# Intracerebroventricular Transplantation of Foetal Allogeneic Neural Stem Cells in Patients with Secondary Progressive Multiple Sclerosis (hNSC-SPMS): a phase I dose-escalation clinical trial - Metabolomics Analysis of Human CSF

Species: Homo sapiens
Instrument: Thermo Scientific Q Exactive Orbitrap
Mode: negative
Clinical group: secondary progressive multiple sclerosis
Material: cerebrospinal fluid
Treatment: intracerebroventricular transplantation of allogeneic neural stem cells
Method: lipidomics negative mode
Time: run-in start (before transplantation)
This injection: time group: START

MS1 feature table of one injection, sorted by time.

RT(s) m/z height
273 316.965 8.5e3
273 200.129 7.9e3
274 305.023 6.4e4
274 387.027 5.5e4
274 209.093 9.5e3
274 207.139 7.9e3
274 199.046 7.9e3
274 205.159 7.3e3
274 554.347 7.1e3
274 477.214 4.5e4
274 288.996 3.0e4
274 519.297 2.1e4
274 463.235 1.9e4
274 205.090 1.5e4
274 413.222 1.2e4
274 285.113 7.0e3
274 438.177 1.9e4
274 418.196 1.8e4
274 165.058 1.6e4
274 164.071 8.9e3
274 520.393 7.4e3
275 223.375 1.7e4
275 468.289 1.0e4
275 490.254 9.9e3
275 161.913 9.5e3
275 534.355 8.9e3
275 448.065 8.9e3
275 187.108 7.5e3
275 221.067 9.7e3
275 743.381 9.3e3
275 154.933 8.8e3
275 159.102 8.5e3
275 455.203 8.1e3
275 247.893 7.6e3
276 227.108 4.9e4
276 290.969 1.5e4
276 473.219 1.2e4
276 731.013 1.1e4
276 183.930 1.0e4
276 270.252 9.2e3
276 215.093 8.6e3
276 433.121 8.2e3
276 167.019 7.1e3
276 288.031 8.4e4
276 719.345 1.6e4
276 371.157 1.1e4
276 357.142 1.0e4
276 292.026 9.0e3
276 659.323 6.8e3
276 225.150 6.7e3
277 200.173 9.2e3
277 646.132 7.3e3
277 139.006 4.2e4
277 489.250 2.9e4
277 664.984 9.7e3
277 126.055 9.4e3
277 173.885 7.8e3
278 503.202 1.0e4
278 282.252 9.7e3
278 214.189 7.5e3
278 204.114 8.4e3
278 502.209 8.2e3
278 331.996 7.6e3
279 497.168 9.1e3
279 199.097 8.2e3
279 397.245 1.9e4
279 299.259 1.4e4
279 196.097 6.9e3
279 485.004 1.9e4
279 213.926 8.7e3
279 176.960 8.6e3
279 243.180 8.5e3
280 200.129 8.5e3
280 200.904 1.2e4
280 233.155 1.0e4
280 187.108 9.0e3
281 222.952 3.1e4
281 275.045 1.2e4
281 359.150 1.1e4
281 161.913 9.7e3
281 279.040 2.3e4
281 192.994 1.4e4
281 178.942 1.2e4
281 144.865 8.3e3
282 190.859 2.0e4
282 205.961 2.0e4
282 377.967 1.5e4
282 320.991 1.4e4
282 171.014 1.3e4
282 320.955 1.2e4
282 222.680 1.1e4
282 188.971 1.1e4
282 379.984 9.9e3
282 164.839 9.6e3
282 173.081 8.6e3
282 219.977 1.1e5
282 192.958 8.6e4
282 204.000 8.2e4
282 176.980 8.2e4
282 345.000 7.5e4
282 361.990 4.0e4
282 334.970 3.5e4
282 194.955 3.0e4
282 360.977 2.6e4
282 336.968 1.7e4
282 331.019 1.7e4
282 350.948 1.6e4
282 330.984 1.5e4
282 172.994 1.4e4
282 240.969 1.3e4
282 485.049 1.1e4
282 315.007 1.1e4
282 554.347 8.1e3
282 374.993 1.1e5
282 329.022 5.2e4
282 379.004 4.8e4
282 157.035 4.5e4
282 346.012 3.2e4
282 174.992 3.1e4
282 394.982 2.9e4
282 393.963 2.7e4
282 189.007 2.6e4
282 501.027 2.5e4
282 380.006 2.2e4
282 330.024 2.0e4
282 243.953 1.7e4
282 517.005 1.5e4
282 279.076 1.4e4
282 347.974 1.4e4
282 212.948 1.2e4
283 220.996 6.4e4
283 238.990 6.1e4
283 376.988 5.9e4
283 441.018 4.6e4
283 377.986 4.0e4
283 392.966 3.7e4
283 425.041 3.6e4
283 378.984 3.4e4
283 222.977 2.7e4
283 284.991 2.4e4
283 476.985 2.1e4
283 286.003 2.0e4
283 394.961 1.6e4
283 341.110 1.6e4
283 247.014 1.4e4
283 301.981 1.3e4
283 258.984 1.3e4
283 362.972 1.3e4
283 317.004 1.0e4
283 354.930 8.4e3
283 525.113 7.4e3
283 224.032 6.5e4
283 269.013 5.1e4
283 237.992 5.0e4
283 303.023 5.0e4
283 400.999 3.7e4
283 194.981 3.0e4
283 254.949 2.7e4
283 174.954 2.5e4
283 456.996 2.1e4
283 190.985 2.0e4
283 229.930 1.9e4
283 237.950 1.8e4
283 507.044 1.7e4
283 156.980 1.6e4
283 352.934 1.6e4
283 351.017 1.5e4
283 168.002 1.4e4
283 176.950 1.1e4
283 210.921 9.5e3
284 365.032 6.8e4
284 316.979 4.9e4
284 381.011 4.5e4
284 178.950 4.0e4
284 325.017 3.8e4
284 318.994 3.7e4
284 238.969 3.7e4
284 260.954 3.6e4
284 238.892 3.5e4
284 161.010 3.4e4
284 271.941 3.2e4
284 398.982 2.6e4
284 243.014 2.5e4
284 317.977 2.4e4
284 447.035 2.4e4
284 463.013 2.3e4
284 260.874 2.2e4
284 276.932 2.1e4
284 172.957 2.0e4
284 407.020 1.7e4
284 154.947 1.7e4
284 318.975 1.6e4
284 137.027 1.5e4
284 127.000 1.5e4
284 215.005 1.3e4
284 480.986 1.3e4
284 220.960 1.1e4
284 175.962 1.0e4
284 141.052 4.5e4
284 281.125 8.0e3
285 224.148 6.9e3
285 159.975 3.8e4
285 139.050 8.8e3
285 489.023 7.6e3
285 229.164 6.5e3
285 171.121 6.2e3
286 182.082 5.4e4
286 240.161 1.1e4
286 215.129 9.4e3
286 596.122 9.0e3
286 227.129 8.5e3
286 238.145 8.3e3
286 270.155 8.3e3
286 134.046 8.2e3
286 264.136 8.0e3
286 204.124 8.0e3
286 253.120 7.1e3
286 249.125 7.0e3
286 235.109 8.8e3
286 308.162 8.6e3
286 281.187 8.4e3
286 126.055 8.2e3
286 301.006 7.4e3
286 298.178 7.1e3
286 191.093 6.9e3
287 282.995 8.0e3
287 139.075 6.3e3
287 433.121 1.3e4
287 543.120 9.8e3
287 227.029 8.6e3
287 199.097 8.0e3
287 232.062 8.5e3
287 427.019 8.0e3
287 159.945 5.7e3
288 222.684 1.7e4
288 411.024 1.6e4
288 434.219 1.2e4
288 583.102 1.1e4
288 431.033 9.5e3
288 316.058 8.8e3
288 449.062 8.7e3
288 438.823 8.6e3
288 317.073 8.1e3
288 669.121 7.4e3
288 172.142 6.3e3
288 743.194 6.3e3
288 655.123 6.1e3
288 145.076 5.5e3
288 595.101 2.4e4
288 746.140 2.1e4
288 247.018 1.9e4
288 432.124 1.8e4
288 270.252 1.1e4
288 257.176 1.1e4
288 239.202 9.4e3
288 376.907 8.6e3
288 186.157 7.7e3
288 352.982 7.3e3
288 655.159 6.9e3
288 131.070 5.4e3
289 671.100 5.0e4
289 410.988 1.7e4
289 135.047 1.7e4
289 387.098 1.7e4
289 582.105 1.5e4
289 448.083 9.5e3
289 210.066 8.3e3
289 158.126 7.5e3
289 253.075 6.5e3
289 267.197 6.4e3
289 247.054 5.8e3
289 611.133 1.6e4
289 361.260 1.2e4
289 525.078 8.7e3
289 450.044 8.6e3
289 491.091 8.4e3
289 505.052 7.5e3
289 229.025 7.0e3
289 254.221 6.8e3
289 674.129 6.5e3
289 331.959 6.2e3
290 417.323 4.4e4
290 222.679 1.6e4
290 674.099 1.3e4
290 507.086 9.7e3
290 492.991 7.2e3
290 285.207 5.9e3
290 283.228 5.6e3
290 223.376 3.0e4
290 581.105 2.5e4
290 167.044 9.7e3
290 377.004 8.8e3
290 201.113 6.9e3
290 263.140 6.2e3
290 166.061 5.4e3
290 239.446 1.1e4
290 403.271 1.1e4
291 449.044 2.4e4
291 240.161 9.5e3
291 197.118 8.4e3
291 300.081 8.3e3
291 211.170 7.9e3
291 214.098 7.5e3
291 129.091 7.1e3
291 191.128 6.2e3
291 250.145 7.0e3
291 145.076 5.8e3
291 289.167 5.6e3
292 270.979 8.5e3
292 322.178 6.9e3
292 277.156 5.9e3
292 200.093 5.6e3
292 200.858 2.1e4
292 525.134 8.1e3
292 242.061 7.9e3
292 202.987 5.8e3
292 264.182 5.5e3
292 434.949 9.5e3
292 181.009 5.3e3
293 173.092 6.2e3
293 201.113 6.1e3
293 242.038 5.7e3
293 169.123 5.3e3
294 298.247 6.0e3
294 334.897 7.2e3
294 283.192 6.1e3
295 272.151 6.5e3
296 156.990 6.6e3
296 154.061 6.1e3
296 302.917 6.0e3
296 145.086 6.2e3
297 310.935 8.2e3
297 316.058 5.1e3
297 250.145 6.3e3
297 139.075 5.3e3
